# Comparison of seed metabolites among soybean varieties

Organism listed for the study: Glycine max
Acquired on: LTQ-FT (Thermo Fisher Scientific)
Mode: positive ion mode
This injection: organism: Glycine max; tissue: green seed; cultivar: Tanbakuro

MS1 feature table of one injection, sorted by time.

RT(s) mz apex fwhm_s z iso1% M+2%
2254 309.998 1.1e3 29 - - -
2254 376.010 9.0e2 24 - - -
2256 1215.795 2.4e3 15 - - -
2256 378.016 2.4e3 49 - - -
2256 738.399 1.7e3 47 - - -
2256 1101.641 1.6e3 56 - - -
2256 745.467 1.3e3 17 - - -
2256 369.232 1.1e3 54 - - -
2256 756.535 8.9e2 58 - - -
2258 478.270 2.0e3 13 - - -
2258 738.368 1.2e3 86 - - -
2258 379.031 1.1e3 73 - - -
2258 694.452 1.1e3 17 - - -
2258 391.287 9.4e2 20 - - -
2260 810.851 1.2e3 30 - - -
2260 520.340 1.1e3 13 - - -
2260 740.439 9.4e2 9 - - -
2262 609.294 3.4e3 13 - - -
2262 609.267 1.9e3 32 - - -
2262 1139.742 1.2e3 158 - - -
2262 780.401 7.7e2 15 - - -
2265 541.281 2.2e3 36 - - -
2265 610.259 1.2e3 30 - - -
2265 740.570 9.9e2 26 - - -
2267 378.015 2.5e3 9 - - -
2267 745.486 1.9e3 78 - - -
2267 715.539 1.7e3 26 - - -
2267 1119.641 1.6e3 45 - - -
2267 714.530 1.5e3 24 - - -
2267 390.267 1.3e3 68 - - -
2267 1119.832 1.0e3 18 - - -
2269 778.539 1.6e3 28 - - -
2269 716.511 1.4e3 24 - - -
2269 738.619 1.1e3 28 - - -
2271 1010.502 2.3e3 13 - - -
2271 1140.702 1.3e3 20 - - -
2271 810.980 1.1e3 28 - - -
2273 1120.756 1.7e3 20 - - -
2273 369.264 1.6e3 54 - - -
2273 369.227 1.1e3 46 - - -
2273 756.536 1.0e3 17 - - -
2273 810.895 9.8e2 18 - - -
2273 738.337 8.9e2 20 - - -
2276 369.245 3.9e3 72 2 54 -
2276 378.029 2.1e3 165 - - -
2276 246.162 1.1e3 19 - - -
2276 1147.758 9.5e2 11 - - -
2278 738.573 2.1e3 36 - - -
2278 1101.831 1.5e3 24 - - -
2278 1132.791 1.4e3 19 1 68 -
2278 1123.763 9.4e2 17 - - -
2278 685.500 8.9e2 22 - - -
2278 756.593 8.4e2 44 - - -
2280 745.521 1.5e3 15 - - -
2280 559.342 1.3e3 138 - - -
2280 745.468 8.3e2 19 - - -
2282 1118.639 2.4e3 145 - - -
2282 376.019 2.3e3 74 - - -
2282 378.016 2.2e3 13 - - -
2282 369.751 1.6e3 138 - - -
2282 518.290 1.1e3 19 - - -
2284 1118.777 3.4e3 101 - - -
2284 739.569 2.7e3 80 - - -
2284 304.641 2.1e3 221 - - -
2284 781.586 1.7e3 95 - - -
2284 609.243 1.4e3 46 - - -
2286 1121.733 2.3e3 19 - - -
2286 1132.705 1.6e3 15 1 84 -
2286 717.526 1.2e3 10 - - -
2288 532.335 3.0e3 15 - - -
2288 515.310 2.7e3 13 - - -
2288 497.277 2.6e3 11 - - -
2288 532.320 2.6e3 21 - - -
2288 1252.776 2.5e3 15 1 81 -
2288 248.651 2.5e3 13 - - -
2288 1102.617 1.9e3 66 - - -
2288 1118.863 1.8e3 51 - - -
2288 533.364 1.7e3 10 - - -
2288 515.286 1.7e3 13 - - -
2288 1118.551 1.6e3 61 - - -
2288 1139.579 1.3e3 15 - - -
2290 1494.573 2.2e3 43 - - -
2290 248.656 2.2e3 8 - - -
2290 1123.596 2.2e3 11 1 40 -
2290 798.565 2.1e3 101 - - -
2290 574.359 1.6e3 13 - - -
2290 780.436 1.2e3 30 - - -
2292 378.038 3.5e3 19 - - -
2292 497.336 1.6e3 6 - - -
2292 1252.714 1.6e3 11 - - -
2292 781.595 1.5e3 28 - - -
2292 1102.798 1.2e3 47 - - -
2292 376.053 1.1e3 17 - - -
2292 610.309 7.8e2 29 - - -
2295 738.619 1.9e3 21 - - -
2295 1119.650 1.7e3 51 - - -
2295 739.422 1.5e3 25 - - -
2295 1118.599 1.3e3 48 - - -
2295 746.531 1.2e3 15 - - -
2297 378.016 2.2e3 15 - - -
